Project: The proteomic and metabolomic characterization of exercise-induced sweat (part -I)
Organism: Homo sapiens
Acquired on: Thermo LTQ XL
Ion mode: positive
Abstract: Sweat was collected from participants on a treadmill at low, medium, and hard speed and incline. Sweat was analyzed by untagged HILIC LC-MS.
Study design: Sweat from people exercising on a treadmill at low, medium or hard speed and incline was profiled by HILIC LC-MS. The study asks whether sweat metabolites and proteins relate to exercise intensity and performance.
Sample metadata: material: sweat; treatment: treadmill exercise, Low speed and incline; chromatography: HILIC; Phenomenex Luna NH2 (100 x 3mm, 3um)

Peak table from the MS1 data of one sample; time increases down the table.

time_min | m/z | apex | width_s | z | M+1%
0.09 | 90.055 | 1.3e5 | 3 | - | -
0.13 | 86.096 | 1.0e5 | 4 | - | -
0.14 | 87.092 | 1.1e5 | 3 | - | -
0.22 | 86.096 | 8.5e4 | 1 | - | -
0.23 | 87.091 | 1.2e5 | 8 | - | -
0.27 | 75.099 | 7.5e4 | 1 | - | -
0.29 | 90.055 | 1.1e5 | 1 | - | -
0.32 | 90.055 | 1.1e5 | 1 | - | -
0.34 | 73.076 | 9.9e4 | 1 | - | -
0.36 | 186.869 | 1.2e5 | 1 | - | -
0.36 | 90.054 | 1.2e5 | 1 | - | -
0.39 | 74.060 | 1.3e5 | 8 | - | -
0.42 | 87.091 | 1.0e5 | 1 | - | -
0.44 | 86.096 | 1.0e5 | 3 | - | -
0.48 | 195.123 | 1.1e5 | 1 | - | -
0.59 | 86.096 | 1.0e5 | 2 | - | -
0.68 | 330.211 | 9.2e4 | 1 | - | -
0.72 | 186.900 | 8.7e4 | 1 | - | -
0.72 | 87.091 | 1.3e5 | 3 | - | -
0.72 | 409.149 | 9.6e4 | 1 | - | -
0.73 | 90.055 | 1.1e5 | 3 | - | -
0.73 | 86.096 | 1.2e5 | 3 | - | -
0.74 | 72.081 | 9.1e4 | 2 | - | -
0.74 | 186.861 | 1.1e5 | 2 | - | -
0.76 | 124.086 | 1.2e5 | 7 | - | -
0.78 | 90.055 | 1.1e5 | 1 | - | -
0.78 | 86.096 | 9.9e4 | 2 | - | -
0.79 | 121.039 | 1.2e5 | 1 | - | -
0.88 | 186.857 | 1.2e5 | 1 | - | -
0.89 | 322.270 | 1.2e5 | 1 | - | -
0.91 | 217.105 | 1.3e5 | 6 | - | -
1.04 | 124.087 | 1.2e5 | 1 | - | -
1.04 | 86.096 | 9.4e4 | 2 | - | -
1.06 | 217.104 | 1.1e5 | 2 | - | -
1.08 | 90.055 | 1.0e5 | 1 | - | -
1.12 | 87.091 | 1.2e5 | 4 | - | -
1.12 | 217.104 | 8.6e4 | 1 | - | -
1.13 | 136.048 | 1.0e5 | 1 | - | -
1.13 | 124.087 | 1.1e5 | 2 | - | -
1.27 | 74.060 | 1.2e5 | 16 | - | -
1.28 | 86.096 | 8.1e4 | 2 | - | -
1.34 | 287.045 | 1.0e5 | 3 | - | -
1.34 | 86.096 | 9.3e4 | 2 | - | -
1.38 | 150.112 | 1.2e5 | 2 | - | -
1.39 | 71.037 | 9.2e4 | 2 | - | -
1.40 | 74.060 | 9.7e4 | 3 | - | -
1.45 | 74.060 | 9.2e4 | 2 | - | -
1.45 | 217.105 | 1.1e5 | 3 | - | -
1.50 | 217.104 | 1.3e5 | 1 | - | -
1.52 | 91.095 | 7.3e4 | 2 | - | -
1.52 | 72.081 | 1.0e5 | 2 | - | -
1.59 | 139.050 | 1.1e5 | 1 | - | -
1.61 | 124.087 | 1.1e5 | 1 | - | -
1.61 | 195.122 | 1.0e5 | 2 | - | -
1.67 | 124.086 | 1.2e5 | 2 | - | -
1.74 | 86.096 | 1.1e5 | 5 | - | -
1.83 | 83.060 | 9.6e4 | 1 | - | -
1.88 | 86.096 | 9.5e4 | 1 | - | -
1.94 | 86.096 | 8.6e4 | 3 | - | -
1.95 | 217.103 | 9.8e4 | 2 | - | -
2.01 | 86.096 | 1.0e5 | 1 | - | -
2.05 | 195.123 | 9.3e4 | 5 | - | -
2.14 | 195.123 | 1.0e5 | 3 | - | -
2.14 | 90.055 | 1.0e5 | 1 | - | -
2.18 | 73.076 | 7.8e4 | 1 | - | -
2.20 | 186.861 | 1.2e5 | 1 | - | -
2.22 | 217.106 | 9.2e4 | 1 | - | -
2.31 | 86.096 | 1.3e5 | 6 | - | -
2.33 | 72.080 | 1.1e5 | 3 | - | -
2.37 | 61.039 | 1.2e5 | 1 | - | -
2.39 | 90.055 | 1.1e5 | 4 | - | -
2.39 | 90.091 | 1.1e5 | 2 | - | -
2.44 | 61.039 | 9.5e4 | 2 | - | -
2.46 | 195.123 | 1.1e5 | 2 | - | -
2.52 | 61.039 | 9.3e4 | 4 | - | -
2.53 | 86.096 | 1.2e5 | 3 | - | -
2.73 | 90.055 | 9.9e4 | 1 | - | -
2.77 | 90.091 | 8.6e4 | 1 | - | -
2.79 | 90.055 | 9.5e4 | 3 | - | -
2.90 | 65.019 | 8.3e4 | 2 | - | -
2.93 | 74.060 | 1.1e5 | 4 | - | -
2.94 | 83.060 | 9.5e4 | 2 | - | -
3.00 | 74.060 | 1.2e5 | 4 | - | -
3.01 | 87.092 | 1.2e5 | 1 | - | -
3.08 | 195.123 | 9.5e4 | 2 | - | -
3.09 | 186.882 | 1.2e5 | 1 | - | -
3.10 | 87.092 | 1.2e5 | 3 | - | -
3.11 | 90.055 | 1.1e5 | 2 | - | -
3.15 | 124.087 | 1.3e5 | 4 | - | -
3.17 | 73.076 | 8.1e4 | 2 | - | -
3.18 | 124.087 | 1.3e5 | 3 | - | -
3.18 | 90.055 | 1.2e5 | 2 | - | -
3.24 | 74.060 | 9.9e4 | 2 | - | -
3.26 | 186.885 | 1.3e5 | 2 | - | -
3.27 | 124.087 | 1.2e5 | 4 | - | -
3.28 | 90.055 | 1.0e5 | 2 | - | -
3.34 | 124.087 | 1.1e5 | 1 | - | -
3.40 | 87.091 | 9.7e4 | 2 | - | -
3.41 | 195.122 | 1.0e5 | 2 | - | -
3.46 | 92.110 | 1.1e5 | 4 | - | -
3.46 | 87.091 | 1.1e5 | 4 | - | -
3.47 | 61.040 | 7.9e4 | 1 | - | -
3.50 | 90.055 | 1.0e5 | 4 | - | -
3.54 | 92.110 | 8.6e4 | 2 | - | -
3.54 | 186.866 | 1.3e5 | 2 | - | -
3.57 | 176.113 | 1.3e5 | 11 | - | -
3.57 | 90.055 | 1.1e5 | 1 | - | -
3.58 | 92.110 | 1.0e5 | 2 | - | -
3.61 | 86.096 | 1.2e5 | 3 | - | -
3.64 | 90.055 | 1.0e5 | 3 | - | -
3.65 | 87.091 | 8.5e4 | 2 | - | -
3.65 | 74.060 | 1.2e5 | 2 | - | -
3.66 | 119.089 | 1.0e5 | 2 | - | -
3.73 | 74.060 | 1.1e5 | 4 | - | -
3.82 | 74.060 | 1.1e5 | 2 | - | -
3.87 | 80.987 | 1.1e5 | 2 | - | -
3.94 | 74.060 | 9.0e4 | 3 | - | -
4.03 | 124.086 | 8.8e4 | 2 | - | -
4.09 | 74.060 | 1.1e5 | 1 | - | -
4.13 | 90.054 | 9.3e4 | 1 | - | -
4.16 | 124.086 | 1.1e5 | 1 | - | -
4.22 | 61.039 | 9.0e4 | 1 | - | -
4.22 | 105.042 | 1.2e5 | 3 | - | -
4.22 | 233.079 | 1.3e5 | 4 | - | -
4.24 | 90.055 | 1.1e5 | 2 | - | -
4.24 | 174.084 | 1.3e5 | 4 | - | -
4.27 | 124.087 | 1.1e5 | 4 | - | -
4.29 | 105.042 | 1.1e5 | 3 | - | -
4.31 | 87.091 | 9.1e4 | 3 | - | -
4.36 | 124.086 | 1.1e5 | 3 | - | -
4.38 | 122.924 | 1.1e5 | 1 | - | -
4.41 | 122.924 | 1.1e5 | 3 | - | -
4.41 | 87.092 | 1.0e5 | 1 | - | -
4.42 | 86.096 | 8.3e4 | 1 | - | -
4.44 | 186.849 | 1.1e5 | 2 | - | -
4.44 | 73.076 | 8.6e4 | 1 | - | -
4.46 | 87.091 | 9.0e4 | 2 | - | -
4.48 | 90.055 | 8.5e4 | 2 | - | -
4.50 | 233.078 | 1.1e5 | 2 | - | -
4.51 | 87.091 | 1.0e5 | 2 | - | -
4.55 | 87.091 | 1.2e5 | 1 | - | -
4.58 | 86.096 | 7.3e4 | 1 | - | -
4.58 | 72.081 | 9.7e4 | 1 | - | -
4.68 | 122.084 | 1.1e5 | 2 | - | -
4.70 | 116.070 | 1.1e5 | 1 | - | -
4.71 | 228.956 | 1.3e5 | 5 | - | -
4.72 | 115.086 | 1.1e5 | 5 | - | -
4.73 | 64.004 | 1.2e5 | 1 | - | -
4.78 | 228.955 | 1.3e5 | 2 | - | -
4.86 | 116.070 | 1.2e5 | 3 | - | -
4.90 | 74.060 | 1.2e5 | 7 | - | -
4.97 | 186.879 | 1.2e5 | 2 | - | -
4.97 | 186.862 | 1.2e5 | 2 | - | -
4.99 | 122.085 | 9.9e4 | 2 | - | -
5.00 | 124.087 | 1.1e5 | 2 | - | -
5.05 | 87.092 | 1.2e5 | 8 | - | -
5.11 | 115.086 | 1.0e5 | 3 | - | -
5.14 | 124.086 | 1.1e5 | 3 | - | -
5.15 | 106.045 | 8.4e4 | 1 | - | -
5.23 | 120.065 | 1.2e5 | 1 | - | -
5.28 | 75.099 | 1.1e5 | 2 | - | -
5.32 | 195.122 | 9.6e4 | 2 | - | -
5.34 | 186.858 | 1.2e5 | 2 | - | -
5.34 | 72.080 | 9.0e4 | 1 | - | -
5.36 | 73.075 | 8.2e4 | 1 | - | -
5.39 | 124.100 | 1.3e5 | 1 | - | -
5.42 | 124.100 | 1.1e5 | 1 | - | -
5.42 | 195.123 | 1.1e5 | 4 | - | -
5.45 | 427.158 | 9.3e4 | 1 | - | -
5.47 | 124.100 | 8.6e4 | 2 | - | -
5.50 | 195.122 | 1.3e5 | 5 | - | -
5.53 | 75.100 | 9.5e4 | 3 | - | -
5.57 | 86.097 | 9.5e4 | 1 | - | -
5.60 | 72.081 | 1.1e5 | 2 | - | -
5.60 | 124.087 | 9.1e4 | 1 | - | -
5.61 | 94.062 | 9.4e4 | 1 | - | -
5.61 | 124.099 | 1.2e5 | 1 | - | -
5.62 | 75.099 | 1.2e5 | 3 | - | -
5.67 | 90.091 | 1.2e5 | 8 | - | -
5.67 | 72.080 | 1.2e5 | 4 | - | -
5.70 | 75.099 | 1.2e5 | 2 | - | -
5.73 | 186.880 | 1.3e5 | 1 | - | -
5.75 | 75.100 | 1.2e5 | 2 | - | -
5.78 | 75.100 | 1.0e5 | 1 | - | -
5.78 | 110.057 | 9.2e4 | 1 | - | -
5.79 | 65.019 | 1.3e5 | 4 | - | -
5.82 | 115.086 | 1.1e5 | 2 | - | -
5.85 | 73.076 | 9.7e4 | 4 | - | -
5.86 | 72.081 | 1.0e5 | 2 | - | -
5.89 | 73.076 | 1.3e5 | 1 | - | -
5.93 | 90.091 | 1.1e5 | 3 | - | -
5.94 | 158.963 | 9.4e4 | 1 | - | -
5.95 | 86.096 | 1.0e5 | 2 | - | -
5.97 | 73.076 | 8.6e4 | 2 | - | -
6.04 | 124.086 | 9.4e4 | 1 | - | -
6.06 | 86.097 | 9.4e4 | 1 | - | -
6.10 | 86.096 | 1.1e5 | 2 | - | -
6.13 | 124.086 | 1.1e5 | 1 | - | -
6.17 | 86.096 | 1.2e5 | 2 | - | -
6.23 | 72.081 | 1.2e5 | 2 | - | -
